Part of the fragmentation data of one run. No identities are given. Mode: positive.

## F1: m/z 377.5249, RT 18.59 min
143.0756 (5), 149.1637 (5), 155.0799 (8), 157.1187 (17), 159.1324 (31), 169.0136 (4), 171.1019 (30), 183.1106 (12), 185.1206 (6), 195.1278 (10), 197.0702 (21), 198.1133 (5), 209.0792 (6), 210.1347 (6), 211.1357 (5), 223.1615 (6), 239.1593 (5), 249.1206 (10), 250.1457 (12), 251.1506 (100), 252.1667 (22), 253.1370 (19), 264.7512 (5), 293.1962 (33), 296.2016 (6), 307.2188 (7), 332.0569 (7), 361.2484 (19)

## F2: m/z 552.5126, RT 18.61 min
359.8903 (22), 361.8736 (100), 362.8623 (16), 473.5158 (6), 475.1327 (7), 488.2027 (6), 489.3109 (7), 490.4521 (8), 490.8446 (15), 491.2453 (10), 491.7474 (26), 492.1454 (14), 492.4576 (14), 493.1338 (13), 493.5070 (8), 494.0457 (18), 494.5573 (6), 495.0742 (7), 495.4827 (6), 496.3522 (7), 520.8151 (7), 522.8813 (14), 523.2743 (8), 523.4589 (11), 523.8312 (14), 533.4869 (6), 542.7861 (5), 545.1459 (6)

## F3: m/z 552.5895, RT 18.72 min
359.8641 (12), 361.8628 (100), 362.8962 (8), 471.6620 (7), 473.5628 (5), 475.0572 (5), 490.0302 (7), 490.3375 (7), 490.9420 (11), 491.5567 (17), 491.8870 (6), 492.4163 (11), 492.8526 (18), 493.1092 (7), 493.7314 (10), 494.7622 (11), 496.7909 (5), 499.8208 (5), 500.9734 (6), 505.9637 (7), 507.0709 (7), 510.1566 (5), 511.6788 (6), 522.3826 (6), 523.3119 (5), 523.6331 (13), 524.1086 (10), 534.2347 (5)

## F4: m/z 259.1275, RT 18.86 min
107.9586 (7), 144.0833 (8), 173.9628 (93), 183.0530 (6), 186.9280 (14), 197.1503 (6), 198.0533 (9), 203.1154 (12), 210.8968 (13), 212.9178 (20), 216.9536 (24), 217.8853 (14), 225.0811 (20), 228.0533 (6), 229.9280 (14), 231.0874 (6), 233.8821 (20), 234.8651 (9), 235.8317 (100), 236.2838 (6), 236.9343 (13), 239.1003 (27), 239.8158 (13), 241.0484 (26), 241.7987 (19)

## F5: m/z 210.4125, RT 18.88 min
103.0766 (100), 110.0428 (27), 115.0218 (11), 126.9593 (35), 132.8654 (85), 147.0210 (12), 167.1781 (52), 171.9590 (23), 181.0529 (32), 187.8959 (13), 190.8804 (24), 193.1020 (41)

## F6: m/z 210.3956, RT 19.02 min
133.0839 (24), 149.0215 (26), 151.0220 (72), 164.9593 (62), 173.0839 (66), 180.1469 (100), 190.8721 (45), 191.0581 (41), 206.8445 (25)

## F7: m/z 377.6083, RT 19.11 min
107.0843 (14), 129.0172 (12), 129.9591 (11), 131.0965 (14), 157.0304 (33), 159.0961 (37), 171.0872 (29), 183.0310 (12), 185.0936 (26), 195.1915 (14), 196.1102 (11), 197.2430 (35), 199.1317 (28), 211.2184 (13), 225.1602 (14), 248.9950 (15), 251.1803 (100), 252.1498 (16), 253.1332 (55), 255.1738 (17), 267.1516 (13), 283.2148 (14), 293.2386 (42), 294.1584 (11), 295.2274 (22), 309.2975 (21), 362.7719 (17), 366.6800 (12)

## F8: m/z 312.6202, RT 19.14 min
103.0795 (5), 107.1467 (6), 111.0587 (6), 125.1168 (9), 149.1406 (5), 151.0686 (5), 153.1118 (5), 163.1548 (10), 165.1026 (12), 177.2202 (4), 185.0493 (5), 191.0472 (6), 237.1694 (6), 240.9581 (4), 247.1665 (51), 248.1902 (11), 257.1411 (4), 265.2321 (100), 266.2821 (9), 285.2727 (16), 293.1532 (6)

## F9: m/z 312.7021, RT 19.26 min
135.1701 (9), 149.1493 (7), 163.0446 (6), 163.2046 (6), 165.0929 (8), 246.7534 (7), 247.2168 (72), 248.1964 (8), 265.2201 (100), 266.2499 (11), 285.2354 (19)

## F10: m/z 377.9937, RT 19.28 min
123.0842 (13), 133.0734 (17), 143.1248 (16), 145.1416 (20), 155.0812 (19), 157.0634 (61), 159.0876 (42), 160.0830 (20), 163.1156 (12), 171.1309 (50), 172.0126 (27), 183.1375 (13), 185.0782 (21), 193.0599 (12), 195.9727 (12), 217.1186 (15), 223.0648 (15), 237.1974 (18), 251.1754 (60), 252.2039 (22), 253.1657 (100), 269.1684 (20), 281.1971 (16), 293.2587 (32), 295.1738 (54), 309.1761 (43), 323.2890 (14), 359.3655 (12)

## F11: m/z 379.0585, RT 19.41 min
133.1395 (12), 145.1004 (28), 157.1377 (20), 159.0859 (28), 171.1657 (18), 172.0544 (12), 173.1275 (13), 185.1130 (13), 188.1392 (11), 199.1356 (14), 201.1444 (16), 213.1086 (20), 227.2423 (11), 230.1093 (11), 237.1407 (11), 239.0688 (12), 250.9992 (13), 253.1619 (100), 254.2167 (19), 267.0999 (11), 281.2122 (25), 283.2465 (15), 295.2189 (47), 296.1671 (11), 309.1880 (53), 309.3617 (14), 323.2645 (20), 337.2515 (12)

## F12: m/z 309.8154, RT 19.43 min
135.1674 (4), 161.0605 (6), 189.1825 (11), 191.1642 (5), 199.1838 (6), 213.1443 (4), 245.2052 (70), 246.1722 (6), 247.2659 (4), 262.2950 (7), 263.1702 (100), 264.2758 (16), 265.2834 (9)

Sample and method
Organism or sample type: Fungi
Acquired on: amaZon X
Preparation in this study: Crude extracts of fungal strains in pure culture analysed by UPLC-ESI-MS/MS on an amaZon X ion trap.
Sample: material: crude extract of pure fungal culture; setting: root endosphere isolate; method: UPLC-ESI-MS/MS, amaZon X
Project: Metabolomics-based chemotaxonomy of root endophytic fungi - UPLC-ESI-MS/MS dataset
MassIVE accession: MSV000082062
